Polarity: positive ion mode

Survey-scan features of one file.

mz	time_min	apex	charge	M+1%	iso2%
527.544	15.38	4.8e1	-	-	-
442.441	15.38	2.3e1	-	-	-
103.962	15.38	2.0e1	-	-	-
574.541	15.40	1.0e2	-	-	-
674.668	15.40	6.1e1	1	53	-
274.917	15.40	1.5e1	-	-	-
582.600	15.41	9.9e1	-	-	-
144.987	15.41	7.9e1	-	-	-
145.961	15.41	5.7e1	-	-	-
603.580	15.41	4.8e1	-	-	-
713.690	15.41	2.5e1	-	-	-
717.715	15.41	1.7e1	-	-	-
487.358	15.41	1.4e1	-	-	-
786.772	15.41	1.2e1	-	-	-
496.493	15.42	8.3e1	-	-	-
611.640	15.42	4.7e1	-	-	-
188.975	15.42	1.6e1	-	-	-
534.509	15.42	9.8e1	-	-	-
243.897	15.42	4.4e1	-	-	-
619.603	15.43	5.7e1	-	-	-
468.452	15.43	4.5e1	-	-	-
146.983	15.43	3.8e1	-	-	-
577.555	15.44	6.4e1	-	-	-
482.473	15.44	6.2e1	-	-	-
625.665	15.44	4.3e1	-	-	-
117.962	15.44	2.2e1	-	-	-
185.996	15.45	1.9e1	-	-	-
113.016	15.46	8.6e1	-	-	-
511.509	15.46	4.7e1	-	-	-
142.992	15.46	4.6e1	-	-	-
684.646	15.46	4.3e1	-	-	-
573.525	15.46	3.2e1	-	-	-
730.718	15.46	2.7e1	-	-	-
616.580	15.47	8.1e1	-	-	-
565.564	15.47	7.9e1	-	-	-
149.939	15.47	2.2e1	-	-	-
100.958	15.47	2.2e1	-	-	-
458.478	15.47	1.7e1	-	-	-
551.537	15.47	8.1e1	-	-	-
621.613	15.47	6.7e1	-	-	-
633.614	15.47	5.9e1	-	-	-
506.478	15.47	5.7e1	-	-	-
468.461	15.47	3.7e1	-	-	-
490.445	15.47	3.2e1	-	-	-
505.263	15.47	3.0e1	-	-	-
508.495	15.48	9.5e1	-	-	-
660.642	15.48	7.7e1	1	59	-
482.482	15.48	7.1e1	-	-	-
532.494	15.48	6.4e1	-	-	-
607.606	15.48	6.0e1	-	-	-
688.685	15.48	5.7e1	-	-	-
527.540	15.48	5.0e1	-	-	-
587.524	15.48	2.6e1	-	-	-
512.524	15.49	8.0e1	-	-	-
658.635	15.49	7.5e1	-	-	-
145.964	15.49	6.2e1	-	-	-
647.646	15.49	5.5e1	-	-	-
186.984	15.49	5.4e1	-	-	-
480.461	15.49	4.8e1	-	-	-
498.506	15.50	6.9e1	-	-	-
603.564	15.50	6.2e1	-	-	-
595.615	15.50	6.0e1	-	-	-
110.024	15.50	2.5e1	-	-	-
695.759	15.50	2.2e1	-	-	-
560.525	15.51	9.0e1	-	-	-
563.551	15.51	7.1e1	-	-	-
482.466	15.51	5.9e1	-	-	-
644.616	15.52	8.4e1	-	-	-
546.499	15.52	8.1e1	-	-	-
591.571	15.52	7.8e1	-	-	-
617.586	15.52	5.2e1	-	-	-
638.662	15.53	8.8e1	-	-	-
504.452	15.53	3.8e1	-	-	-
646.626	15.53	8.9e1	-	-	-
677.656	15.53	3.2e1	-	-	-
103.958	15.53	2.2e1	-	-	-
114.020	15.53	2.2e1	-	-	-
593.577	15.54	8.0e1	-	-	-
600.558	15.54	6.9e1	1	55	-
607.596	15.54	6.5e1	-	-	-
649.647	15.54	5.8e1	-	-	-
637.640	15.54	5.3e1	-	-	-
716.721	15.54	3.2e1	-	-	-
494.829	15.54	1.5e1	-	-	-
565.545	15.55	6.9e1	-	-	-
658.644	15.55	6.8e1	-	-	-
186.990	15.55	6.3e1	-	-	-
478.436	15.55	2.7e1	-	-	-
101.008	15.55	2.2e1	-	-	-
476.433	15.55	2.2e1	-	-	-
625.643	15.56	5.3e1	-	-	-
756.735	15.56	1.8e1	-	-	-
520.495	15.57	8.3e1	-	-	-
496.499	15.57	7.9e1	-	-	-
702.696	15.57	4.5e1	-	-	-
165.997	15.57	4.0e1	-	-	-
629.573	15.57	3.2e1	-	-	-
138.987	15.57	3.0e1	-	-	-
674.671	15.58	6.7e1	-	-	-
631.603	15.58	5.0e1	-	-	-
468.459	15.58	4.4e1	-	-	-
708.636	15.58	1.6e1	-	-	-
662.666	15.58	1.0e2	-	-	-
141.981	15.58	8.6e1	-	-	-
482.475	15.58	7.3e1	-	-	-
112.520	15.58	7.3e1	-	-	-
674.656	15.58	7.2e1	-	-	-
614.566	15.58	7.2e1	-	-	-
430.923	15.58	2.0e1	-	-	-
505.444	15.58	1.9e1	-	-	-
579.587	15.59	9.0e1	-	-	-
512.526	15.59	8.1e1	-	-	-
589.547	15.59	6.1e1	-	-	-
642.604	15.59	6.0e1	-	-	-
146.988	15.59	4.2e1	-	-	-
454.420	15.59	1.8e1	-	-	-
145.961	15.60	5.2e1	-	-	-
680.700	15.60	5.0e1	-	-	-
559.504	15.60	3.7e1	-	-	-
146.984	15.60	3.5e1	-	-	-
167.994	15.60	1.7e1	-	-	-
551.537	15.61	8.6e1	-	-	-
650.650	15.61	7.9e1	-	-	-
539.534	15.61	7.3e1	-	-	-
635.636	15.61	6.2e1	-	-	-
572.524	15.61	5.9e1	-	-	-
480.457	15.61	4.9e1	-	-	-
677.688	15.61	3.9e1	-	-	-
717.707	15.61	2.2e1	-	-	-
586.541	15.62	7.4e1	-	-	-
593.589	15.62	7.3e1	-	-	-
621.633	15.62	6.4e1	-	-	-
647.636	15.62	6.3e1	-	-	-
506.473	15.62	6.2e1	-	-	-
136.032	15.62	2.4e1	-	-	-
137.969	15.62	1.5e1	-	-	-
637.656	15.63	6.6e1	-	-	-
595.605	15.63	6.4e1	-	-	-
666.707	15.63	5.9e1	-	-	-
570.597	15.63	5.6e1	-	-	-
705.720	15.63	3.3e1	-	-	-
667.658	15.63	2.9e1	-	-	-
616.587	15.64	9.4e1	-	-	-
686.660	15.64	5.1e1	-	-	-
115.969	15.64	3.5e1	-	-	-
703.685	15.64	3.5e1	-	-	-
663.445	15.64	1.4e1	-	-	-
101.966	15.64	1.2e1	-	-	-
569.599	15.64	6.3e1	-	-	-
656.634	15.64	5.5e1	-	-	-
492.464	15.64	4.7e1	-	-	-
533.498	15.64	3.7e1	-	-	-
728.696	15.64	3.3e1	-	-	-
171.147	15.64	1.2e1	-	-	-
614.559	15.65	8.4e1	-	-	-
619.619	15.65	7.4e1	-	-	-
532.489	15.65	6.1e1	-	-	-
663.656	15.65	4.8e1	-	-	-
114.019	15.65	2.5e1	-	-	-
635.644	15.66	6.0e1	-	-	-
384.356	15.67	1.0e2	-	-	-
547.505	15.67	4.3e1	-	-	-
607.602	15.68	7.6e1	-	-	-
676.690	15.68	7.4e1	-	-	-
702.708	15.68	5.2e1	-	-	-
142.996	15.68	3.5e1	-	-	-
623.633	15.69	6.5e1	-	-	-
494.481	15.69	6.4e1	-	-	-
583.606	15.69	5.3e1	-	-	-
512.519	15.69	9.4e1	-	-	-
609.625	15.69	7.3e1	-	-	-
575.541	15.69	6.2e1	-	-	-
609.609	15.70	7.7e1	-	-	-
670.624	15.70	5.1e1	-	-	-
129.994	15.70	1.2e1	-	-	-
497.495	15.71	4.2e1	-	-	-
103.961	15.71	2.4e1	-	-	-
534.501	15.72	1.0e2	-	-	-
537.525	15.72	7.5e1	-	-	-
505.267	15.72	5.9e1	-	-	-
692.704	15.72	5.9e1	-	-	-
226.958	15.72	5.1e1	-	-	-
450.397	15.72	1.9e1	-	-	-
555.566	15.73	6.4e1	-	-	-
683.659	15.73	3.5e1	-	-	-
712.690	15.73	2.8e1	-	-	-
616.591	15.74	1.0e2	-	-	-
560.527	15.74	1.0e2	-	-	-
630.608	15.74	9.2e1	-	-	-
678.697	15.74	6.5e1	-	-	-
495.473	15.74	3.6e1	-	-	-
313.907	15.74	1.0e1	-	-	-
652.677	15.75	7.5e1	-	-	-
649.660	15.75	6.5e1	-	-	-
663.503	15.75	2.0e1	-	-	-
103.956	15.75	1.8e1	-	-	-
520.491	15.76	8.2e1	-	-	-
614.566	15.76	7.8e1	-	-	-
595.608	15.76	7.5e1	-	-	-
591.563	15.76	6.9e1	-	-	-
